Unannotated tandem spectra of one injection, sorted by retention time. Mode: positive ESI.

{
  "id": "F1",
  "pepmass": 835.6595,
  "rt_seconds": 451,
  "ms2": [[104.070, 15], [133.064, 17], [146.955, 22], [163.122, 16], [184.051, 100], [184.086, 15], [185.057, 30], [186.058, 14], [192.014, 15], [253.103, 15], [362.269, 13], [369.321, 15], [428.803, 13], [476.517, 13], [478.322, 21], [479.320, 18], [505.352, 16], [522.591, 30], [573.028, 14], [577.502, 13], [649.518, 19], [649.593, 13], [650.490, 13], [652.548, 16], [652.589, 23], [690.283, 13], [768.607, 14], [773.513, 23], [774.599, 15], [775.454, 14], [775.512, 21], [776.508, 16], [776.575, 32], [832.574, 23], [833.615, 20], [835.659, 21]]
}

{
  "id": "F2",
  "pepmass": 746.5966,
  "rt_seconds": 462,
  "ms2": [[86.063, 8], [104.074, 8], [120.045, 8], [124.964, 9], [131.051, 9], [146.956, 7], [184.051, 100], [185.054, 20], [219.061, 7], [221.117, 10], [267.194, 8], [276.117, 7], [277.129, 8], [288.080, 7], [317.030, 9], [334.281, 9], [336.965, 8], [338.277, 9], [341.164, 12], [385.257, 9], [394.272, 7], [424.945, 7], [426.237, 7], [445.259, 8], [449.101, 7], [488.240, 7], [500.247, 8], [519.305, 7], [525.110, 7], [564.801, 7], [568.710, 8], [587.826, 7], [609.550, 7], [630.711, 8], [666.414, 7], [690.131, 7]]
}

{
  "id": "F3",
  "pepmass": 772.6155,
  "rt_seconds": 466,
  "ms2": [[84.040, 13], [138.025, 16], [152.041, 13], [159.069, 13], [166.053, 15], [183.797, 11], [184.050, 100], [185.052, 23], [226.916, 11], [339.195, 15], [373.224, 14], [379.221, 15], [395.880, 11], [422.082, 10], [440.907, 15], [444.923, 14], [452.774, 13], [454.951, 10], [471.215, 12], [485.892, 11], [487.893, 11], [498.275, 11], [540.269, 10], [553.762, 15], [576.740, 12], [596.053, 10], [601.706, 14], [609.799, 12], [610.715, 13], [615.339, 14], [642.730, 11], [653.255, 11], [662.233, 10], [683.213, 16], [770.605, 10], [772.623, 10]]
}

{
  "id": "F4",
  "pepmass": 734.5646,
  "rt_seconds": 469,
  "ms2": [[104.924, 11], [159.086, 8], [173.103, 7], [184.053, 100], [197.066, 8], [212.082, 7], [223.167, 9], [279.128, 9], [307.140, 7], [327.206, 11], [337.094, 12], [349.175, 7], [359.176, 11], [366.119, 7], [382.919, 10], [410.876, 7], [411.848, 8], [430.768, 9], [430.962, 10], [444.852, 7], [449.856, 7], [474.834, 10], [480.988, 7], [494.183, 8], [513.923, 12], [516.979, 8], [523.202, 8], [523.763, 10], [539.780, 9], [545.457, 7], [559.771, 7], [613.186, 10], [624.337, 7], [665.009, 11], [732.588, 8], [734.575, 13]]
}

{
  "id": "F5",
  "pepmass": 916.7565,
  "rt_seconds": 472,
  "ms2": [[82.903, 64], [120.953, 73], [132.961, 85], [136.051, 75], [176.040, 70], [184.059, 58], [185.155, 62], [217.020, 67], [222.992, 73], [249.092, 85], [388.146, 100], [390.700, 90], [528.738, 55], [541.000, 71], [564.281, 90], [586.073, 56], [590.301, 71], [604.738, 56], [628.865, 85], [628.970, 71], [631.825, 67], [700.778, 67], [714.076, 78], [722.750, 70], [724.991, 59], [735.671, 62], [739.359, 58], [756.691, 59], [789.997, 75], [791.669, 82], [793.684, 60], [795.252, 70], [796.492, 63], [820.207, 62], [855.553, 58], [906.607, 67]]
}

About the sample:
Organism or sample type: Homo sapiens
MS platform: maXis
Material: sputum
Method: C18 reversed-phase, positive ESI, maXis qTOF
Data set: Cross Sectional CF Sputum Samples
Keywords: cystic fibrosis, sputum
Repository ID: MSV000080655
